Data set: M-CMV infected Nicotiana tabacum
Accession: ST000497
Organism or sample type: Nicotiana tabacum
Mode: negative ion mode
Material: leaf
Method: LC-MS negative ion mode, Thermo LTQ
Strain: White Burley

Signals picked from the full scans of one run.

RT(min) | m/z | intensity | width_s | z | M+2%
5.11 | 967.2 | 2.1e3 | 1 | - | -
5.11 | 126.1 | 1.7e3 | 35 | - | -
5.11 | 610.6 | 1.3e3 | 2 | - | -
5.11 | 418.6 | 1.3e3 | 15 | - | -
5.11 | 349.2 | 1.0e3 | 7 | - | -
5.11 | 715.6 | 8.9e2 | 9 | - | -
5.11 | 514.7 | 7.9e2 | 4 | - | -
5.12 | 428.5 | 2.6e3 | 3 | - | -
5.12 | 340.4 | 1.3e3 | 5 | - | -
5.12 | 429.4 | 1.3e3 | 5 | - | -
5.12 | 354.3 | 1.2e3 | 5 | - | -
5.12 | 218.2 | 1.0e3 | 4 | - | -
5.12 | 567.5 | 1.0e3 | 4 | - | -
5.12 | 757.6 | 7.9e2 | 10 | - | -
5.12 | 813.5 | 7.1e2 | 5 | - | -
5.13 | 322.3 | 3.1e3 | 2 | - | -
5.13 | 501.2 | 2.6e3 | 4 | 1 | -
5.13 | 323.3 | 2.6e3 | 3 | - | -
5.13 | 372.2 | 1.4e3 | 11 | - | -
5.13 | 586.6 | 1.3e3 | 2 | - | -
5.13 | 427.7 | 1.2e3 | 3 | - | -
5.13 | 495.4 | 1.1e3 | 9 | - | -
5.13 | 521.3 | 1.1e3 | 3 | - | -
5.13 | 259.2 | 9.8e2 | 18 | - | -
5.13 | 750.3 | 8.6e2 | 5 | - | -
5.13 | 899.3 | 8.3e2 | 2 | - | -
5.13 | 665.4 | 7.5e2 | 5 | - | -
5.13 | 743.4 | 7.0e2 | 3 | - | -
5.14 | 315.3 | 5.7e3 | 2 | 1 | -
5.14 | 377.2 | 3.0e3 | 3 | - | -
5.14 | 237.2 | 1.9e3 | 3 | - | -
5.14 | 390.6 | 1.5e3 | 4 | - | -
5.14 | 535.4 | 1.1e3 | 9 | - | -
5.14 | 960.8 | 1.0e3 | 6 | - | -
5.14 | 376.2 | 1.0e3 | 5 | - | -
5.14 | 943.1 | 8.0e2 | 9 | - | -
5.14 | 421.3 | 7.9e2 | 7 | - | -
5.14 | 416.1 | 7.9e2 | 8 | - | -
5.14 | 877.5 | 7.7e2 | 7 | - | -
5.14 | 488.6 | 7.6e2 | 3 | - | -
